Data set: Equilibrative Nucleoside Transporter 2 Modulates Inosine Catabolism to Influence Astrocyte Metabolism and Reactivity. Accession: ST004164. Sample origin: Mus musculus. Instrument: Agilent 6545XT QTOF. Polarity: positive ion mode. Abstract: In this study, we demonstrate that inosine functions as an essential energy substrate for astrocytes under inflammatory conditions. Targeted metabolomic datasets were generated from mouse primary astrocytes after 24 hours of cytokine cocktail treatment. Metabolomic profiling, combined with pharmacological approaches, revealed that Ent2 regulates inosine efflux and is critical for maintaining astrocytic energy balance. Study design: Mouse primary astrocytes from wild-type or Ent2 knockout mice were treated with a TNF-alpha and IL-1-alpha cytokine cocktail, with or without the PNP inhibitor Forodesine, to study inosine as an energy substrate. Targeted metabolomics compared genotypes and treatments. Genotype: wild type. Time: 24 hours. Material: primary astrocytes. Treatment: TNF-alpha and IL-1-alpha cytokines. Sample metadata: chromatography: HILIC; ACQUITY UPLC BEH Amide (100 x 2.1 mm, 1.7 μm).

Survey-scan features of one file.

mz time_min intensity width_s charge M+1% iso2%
128.070 13.30 2.8e2 5 - - -
117.110 13.32 7.2e2 78 - - -
425.361 13.32 3.2e2 11 - - -
211.132 13.32 2.9e2 7 - - -
55.054 13.33 3.6e2 5 - - -
329.157 13.33 2.7e2 17 - - -
265.002 13.35 3.2e2 16 - - -
463.316 13.35 3.1e2 5 - - -
143.117 13.35 2.9e2 3 - - -
198.196 13.36 3.4e2 13 - - -
169.132 13.38 3.9e2 12 - - -
157.169 13.38 4.8e2 28 - - -
153.138 13.38 4.3e2 124 - - -
139.094 13.39 4.0e2 69 - - -
184.180 13.42 3.0e2 2 - - -
447.343 13.43 2.8e2 13 - - -
109.064 13.44 5.3e2 17 - - -
425.362 13.44 3.1e2 10 - - -
128.070 13.44 3.1e2 3 - - -
449.357 13.46 2.6e2 6 - - -
82.914 13.48 3.1e2 18 - - -
136.062 13.48 2.9e2 8 - - -
83.050 13.49 4.3e2 4 - - -
143.117 13.49 2.9e2 4 - - -
437.302 13.50 2.9e2 6 - - -
119.086 13.50 2.8e2 2 - - -
118.122 13.51 4.0e2 27 - - -
239.211 13.53 2.7e2 6 - - -
179.106 13.53 2.6e2 6 - - -
152.070 13.53 4.1e2 39 - - -
463.315 13.53 3.4e2 7 - - -
124.076 13.54 4.3e2 3 - - -
345.129 13.54 3.0e2 7 - - -
169.133 13.56 2.6e2 5 - - -
55.054 13.58 3.1e2 5 - - -
75.091 13.58 2.7e2 3 - - -
81.913 13.59 4.0e2 10 - - -
119.086 13.59 3.4e2 10 - - -
73.084 13.61 2.3e2 4 - - -
111.044 13.62 3.0e2 2 - - -
141.091 13.63 3.7e2 12 - - -
162.899 13.63 2.7e2 5 - - -
125.071 13.64 5.2e2 117 - - -
214.179 13.64 3.1e2 7 - - -
123.054 13.64 2.9e2 4 - - -
391.283 13.65 3.9e2 14 - - -
157.086 13.65 3.0e2 12 - - -
413.263 13.65 2.2e2 4 - - -
77.038 13.66 4.3e2 20 - - -
146.926 13.68 2.5e2 2 - - -
96.080 13.73 5.2e2 24 - - -
181.123 13.73 3.1e2 16 - - -
55.054 13.73 3.0e2 6 - - -
107.086 13.74 2.9e2 3 - - -
162.899 13.75 2.6e2 5 - - -
123.116 13.77 3.1e2 3 - - -
143.117 13.78 5.1e2 40 - - -
222.112 13.78 3.4e2 20 - - -
463.315 13.78 2.7e2 4 - - -
96.080 13.81 4.4e2 6 - - -
110.096 13.81 4.3e2 46 - - -
425.361 13.83 2.4e2 4 - - -
141.091 13.83 3.5e2 5 - - -
107.086 13.85 3.9e2 4 - - -
204.225 13.86 3.0e2 11 - - -
82.914 13.87 3.2e2 3 - - -
391.284 13.87 3.0e2 6 - - -
222.113 13.89 2.8e2 3 - - -
93.070 13.92 3.5e2 9 - - -
79.054 13.92 3.0e2 10 - - -
214.180 13.93 2.8e2 5 - - -
155.107 13.93 2.5e2 4 - - -
55.054 13.95 3.0e2 7 - - -
73.084 13.97 2.8e2 3 - - -
372.828 13.97 2.7e2 4 - - -
162.898 13.99 3.7e2 53 - - -
222.113 13.99 3.4e2 5 - - -
195.138 14.01 4.0e2 5 - - -
158.996 14.02 2.6e2 5 - - -
251.981 14.05 3.5e2 5 - - -
118.122 14.05 2.8e2 4 - - -
112.095 14.06 4.2e2 93 - - -
139.094 14.07 2.8e2 3 - - -
74.096 14.08 6.1e2 22 - - -
104.071 14.08 3.2e2 5 - - -
184.180 14.09 2.7e2 4 - - -
142.035 14.10 3.2e2 7 - - -
391.282 14.10 2.7e2 5 - - -
82.914 14.12 2.8e2 4 - - -
169.133 14.12 2.4e2 3 - - -
129.102 14.14 8.5e2 35 - - -
99.972 14.14 2.6e2 5 - - -
96.080 14.16 3.3e2 12 - - -
73.084 14.17 3.2e2 12 - - -
288.288 14.18 3.8e2 55 - - -
372.828 14.18 2.7e2 6 - - -
222.113 14.21 2.7e2 7 - - -
75.091 14.22 2.8e2 3 - - -
124.076 14.23 4.0e2 6 - - -
399.346 14.25 3.0e2 6 - - -
109.064 14.25 2.5e2 4 - - -
146.926 14.26 3.6e2 6 - - -
82.914 14.26 2.7e2 3 - - -
77.038 14.26 2.7e2 4 - - -
78.955 14.27 2.8e2 5 - - -
139.094 14.27 2.9e2 7 - - -
99.972 14.30 2.7e2 6 - - -
427.377 14.31 3.6e2 13 - - -
288.288 14.32 2.9e2 5 - - -
372.829 14.32 2.8e2 8 - - -
101.008 14.36 3.6e2 2 - - -
146.926 14.36 3.3e2 9 - - -
169.085 14.37 3.5e2 10 - - -
104.107 14.38 1.4e3 48 - - -
99.972 14.38 4.1e2 3 - - -
124.086 14.41 3.8e2 9 - - -
82.914 14.42 2.6e2 4 - - -
101.008 14.43 2.7e2 4 - - -
124.076 14.47 4.5e2 4 - - -
101.060 14.50 3.9e2 21 - - -
125.071 14.50 3.6e2 17 - - -
139.075 14.50 2.3e2 3 - - -
109.101 14.52 3.2e2 3 - - -
288.288 14.52 2.9e2 17 - - -
99.978 14.52 2.6e2 7 - - -
146.926 14.53 4.1e2 2 - - -
184.180 14.55 2.9e2 11 - - -
78.956 14.55 2.7e2 7 - - -
399.347 14.57 2.5e2 9 - - -
149.024 14.62 3.7e2 11 - - -
109.101 14.63 4.1e2 5 - - -
152.070 14.63 3.5e2 27 - - -
146.926 14.63 2.6e2 5 - - -
427.376 14.64 3.7e2 31 - - -
234.917 14.65 3.2e2 5 - - -
122.096 14.66 2.3e2 3 - - -
169.085 14.68 3.6e2 9 - - -
91.054 14.68 3.5e2 8 - - -
117.110 14.68 2.9e2 9 - - -
222.112 14.69 3.5e2 15 - - -
74.096 14.71 3.7e2 14 - - -
109.101 14.72 3.3e2 14 - - -
115.076 14.72 4.3e2 40 - - -
125.071 14.72 4.0e2 11 - - -
70.065 14.72 2.7e2 4 - - -
124.076 14.74 3.9e2 4 - - -
139.075 14.74 3.4e2 10 - - -
110.071 14.75 4.7e2 43 - - -
124.086 14.77 4.7e2 45 - - -
99.973 14.77 4.4e2 17 - - -
73.084 14.80 4.6e2 41 - - -
126.021 14.81 3.4e2 19 - - -
139.095 14.82 4.1e2 6 - - -
104.071 14.82 3.2e2 11 - - -
143.117 14.82 3.1e2 7 - - -
82.914 14.83 2.8e2 3 - - -
99.978 14.85 3.4e2 3 - - -
84.996 14.87 3.1e2 4 - - -
101.060 14.87 3.5e2 6 - - -
263.145 14.89 3.8e2 29 - - -
121.101 14.90 3.9e2 40 - - -
149.024 14.90 3.7e2 10 - - -
372.828 14.90 3.6e2 22 - - -
137.097 14.90 3.1e2 5 - - -
109.076 14.91 4.3e2 38 - - -
81.913 14.91 3.3e2 22 - - -
153.091 14.91 2.6e2 4 - - -
156.139 14.92 2.4e2 4 - - -
125.071 14.93 3.7e2 12 - - -
77.038 14.93 3.6e2 25 - - -
91.054 14.93 3.0e2 6 - - -
241.002 14.95 2.7e2 3 - - -
110.096 14.97 4.8e2 78 - - -
97.065 15.01 8.6e2 52 - - -
124.076 15.01 5.7e2 7 - - -
162.899 15.01 3.2e2 11 - - -
234.917 15.02 3.9e2 7 - - -
82.065 15.03 4.5e2 8 - - -
139.095 15.03 2.9e2 4 - - -
122.096 15.03 2.7e2 4 - - -
83.999 15.03 2.4e2 4 - - -
288.288 15.04 3.5e2 10 - - -
169.085 15.04 3.1e2 16 - - -
372.828 15.05 2.8e2 5 - - -
245.196 15.06 5.7e2 66 - - -
81.913 15.06 3.2e2 13 - - -
109.101 15.08 3.3e2 5 - - -
104.070 15.08 3.3e2 5 - - -
399.346 15.09 3.1e2 12 - - -
112.095 15.10 4.1e2 8 - - -
99.978 15.11 4.0e2 8 - - -
91.054 15.11 3.1e2 5 - - -
152.070 15.13 3.5e2 9 - - -
96.080 15.15 3.7e2 17 - - -
117.110 15.15 3.0e2 5 - - -
263.145 15.17 3.4e2 26 - - -
393.286 15.17 2.8e2 6 - - -
222.112 15.19 3.9e2 23 - - -
149.023 15.19 3.1e2 9 - - -
125.025 15.20 4.6e2 90 - - -
234.917 15.21 2.7e2 5 - - -
78.955 15.21 2.7e2 3 - - -
74.096 15.22 3.0e2 3 - - -
101.008 15.23 5.0e2 41 - - -
109.101 15.23 3.1e2 4 - - -
427.376 15.24 4.2e2 25 - - -
124.076 15.24 3.4e2 7 - - -
97.065 15.26 6.9e2 5 - - -
91.054 15.26 2.9e2 4 - - -
82.914 15.30 2.9e2 6 - - -
127.074 15.30 2.7e2 4 - - -
169.085 15.31 3.2e2 12 - - -
174.160 15.31 3.3e2 5 - - -
143.117 15.32 2.7e2 4 - - -
125.071 15.33 3.6e2 5 - - -
96.080 15.33 3.5e2 5 - - -
139.094 15.33 3.3e2 8 - - -
109.064 15.34 4.0e2 4 - - -
234.917 15.34 2.7e2 6 - - -
74.096 15.36 4.3e2 3 - - -
225.131 15.36 3.0e2 8 - - -
77.038 15.38 3.3e2 15 - - -
70.065 15.39 2.9e2 3 - - -
146.925 15.40 3.1e2 3 - - -
121.101 15.41 3.8e2 15 - - -
174.160 15.41 3.2e2 7 - - -
93.070 15.42 2.7e2 8 - - -
122.096 15.43 2.5e2 5 - - -
124.086 15.45 3.5e2 7 - - -
91.054 15.48 3.3e2 5 - - -
263.145 15.50 3.5e2 4 - - -
149.023 15.50 3.4e2 11 - - -
288.288 15.50 2.8e2 13 - - -
112.095 15.51 3.5e2 25 - - -
74.096 15.52 3.9e2 4 - - -
162.899 15.53 3.8e2 35 - - -
121.101 15.54 4.2e2 14 - - -
399.346 15.54 2.9e2 14 - - -
157.975 15.54 2.5e2 6 - - -
122.096 15.55 2.8e2 2 - - -
184.179 15.56 3.0e2 4 - - -
126.021 15.56 3.5e2 4 - - -
393.285 15.56 3.2e2 3 - - -
288.288 15.59 3.2e2 8 - - -
110.071 15.60 4.8e2 22 - - -
391.283 15.61 2.7e2 6 - - -
91.054 15.64 3.3e2 9 - - -
139.094 15.64 3.2e2 9 - - -
183.101 15.64 2.7e2 3 - - -
152.070 15.66 3.6e2 40 - - -
234.917 15.67 3.1e2 7 - - -
74.096 15.68 3.4e2 4 - - -
139.075 15.68 3.1e2 12 - - -
99.973 15.69 3.5e2 4 - - -
393.285 15.69 2.2e2 2 - - -
99.978 15.71 4.1e2 22 - - -
126.021 15.71 3.4e2 5 - - -
222.112 15.74 4.4e2 34 - - -
77.038 15.77 3.6e2 10 - - -
96.080 15.78 3.9e2 11 - - -
288.288 15.80 3.0e2 2 - - -
97.065 15.81 8.1e2 32 - - -
225.131 15.81 3.5e2 24 - - -
399.346 15.81 3.3e2 16 - - -
126.021 15.86 2.9e2 6 - - -
91.054 15.86 3.9e2 8 - - -
263.145 15.86 3.7e2 16 - - -
109.101 15.86 3.3e2 8 - - -
241.002 15.87 2.8e2 3 - - -
75.091 15.88 5.4e2 101 - - -
99.978 15.88 4.0e2 8 - - -
391.283 15.89 2.6e2 5 - - -
288.288 15.90 2.8e2 4 - - -
81.913 15.91 2.6e2 6 - - -
245.197 15.91 2.6e2 3 - - -
78.955 15.94 3.2e2 5 - - -
